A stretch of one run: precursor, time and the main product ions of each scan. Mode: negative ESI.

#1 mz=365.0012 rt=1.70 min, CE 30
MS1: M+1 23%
#m/z | abundance
120.9951 | 999

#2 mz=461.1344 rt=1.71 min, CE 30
#m/z | abundance
167.0336 | 999
152.0111 | 503

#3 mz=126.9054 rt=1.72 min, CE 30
#m/z | abundance
126.9047 | 999

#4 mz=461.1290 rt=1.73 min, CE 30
#m/z | abundance
167.0346 | 999

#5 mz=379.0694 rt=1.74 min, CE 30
#m/z | abundance
173.0458 | 999

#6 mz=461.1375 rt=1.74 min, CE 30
#m/z | abundance
167.0349 | 999

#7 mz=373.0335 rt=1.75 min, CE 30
#m/z | abundance
219.0305 | 999

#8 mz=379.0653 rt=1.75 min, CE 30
#m/z | abundance
173.0449 | 999

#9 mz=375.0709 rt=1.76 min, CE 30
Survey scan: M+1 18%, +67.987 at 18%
#m/z | abundance
201.0156 | 999

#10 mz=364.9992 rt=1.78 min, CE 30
#m/z | abundance
120.9960 | 999

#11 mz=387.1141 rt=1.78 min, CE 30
#m/z | abundance
135.0431 | 999

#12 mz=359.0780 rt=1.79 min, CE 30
#m/z | abundance
242.0582 | 999

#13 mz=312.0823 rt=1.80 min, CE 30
#m/z | abundance
137.0216 | 999

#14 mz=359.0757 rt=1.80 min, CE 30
#m/z | abundance
242.0590 | 999
135.0448 | 276

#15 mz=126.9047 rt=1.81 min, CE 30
#m/z | abundance
126.9050 | 999

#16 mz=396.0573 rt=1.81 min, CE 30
#m/z | abundance
173.0460 | 999

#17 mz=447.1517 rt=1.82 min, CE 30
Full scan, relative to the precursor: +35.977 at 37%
#m/z | abundance
153.0560 | 732
152.0103 | 999
137.0233 | 800

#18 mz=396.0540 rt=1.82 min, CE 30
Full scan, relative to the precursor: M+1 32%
#m/z | abundance
173.0446 | 999

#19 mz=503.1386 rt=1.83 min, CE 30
#m/z | abundance
341.0824 | 369
161.0246 | 999

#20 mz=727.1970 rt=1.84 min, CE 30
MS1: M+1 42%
#m/z | abundance
199.0248 | 999

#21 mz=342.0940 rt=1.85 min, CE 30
#m/z | abundance
135.0442 | 999

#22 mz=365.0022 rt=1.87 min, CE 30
#m/z | abundance
120.9965 | 999

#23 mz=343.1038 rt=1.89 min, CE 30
#m/z | abundance
135.0466 | 999

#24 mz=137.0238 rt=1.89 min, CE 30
#m/z | abundance
108.0201 | 999

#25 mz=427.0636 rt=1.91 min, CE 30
#m/z | abundance
271.0940 | 673
179.0356 | 689
135.0440 | 999

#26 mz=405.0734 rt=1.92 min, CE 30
#m/z | abundance
271.0974 | 104
179.0349 | 514
175.0259 | 89
149.0613 | 305
135.0445 | 999

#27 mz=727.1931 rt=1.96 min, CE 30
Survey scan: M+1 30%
#m/z | abundance
727.2029 | 721
709.1927 | 999
303.0690 | 938

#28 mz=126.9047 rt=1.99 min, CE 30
#m/z | abundance
126.9041 | 999

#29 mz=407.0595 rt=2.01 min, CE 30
#m/z | abundance
392.1848 | 999

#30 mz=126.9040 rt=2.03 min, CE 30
#m/z | abundance
126.9047 | 999

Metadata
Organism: Ipomoea batatas
Mass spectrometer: Shimadzu LCMS-9030
Strain: Blesbok
Material: leaves
Extract: 80% methanol
Method: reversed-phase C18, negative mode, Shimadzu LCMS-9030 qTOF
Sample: number: 3; chromatography: Reversed phase; Shim pack Velox C18 (100 x 2.1 mm, 2.7 um)
Study: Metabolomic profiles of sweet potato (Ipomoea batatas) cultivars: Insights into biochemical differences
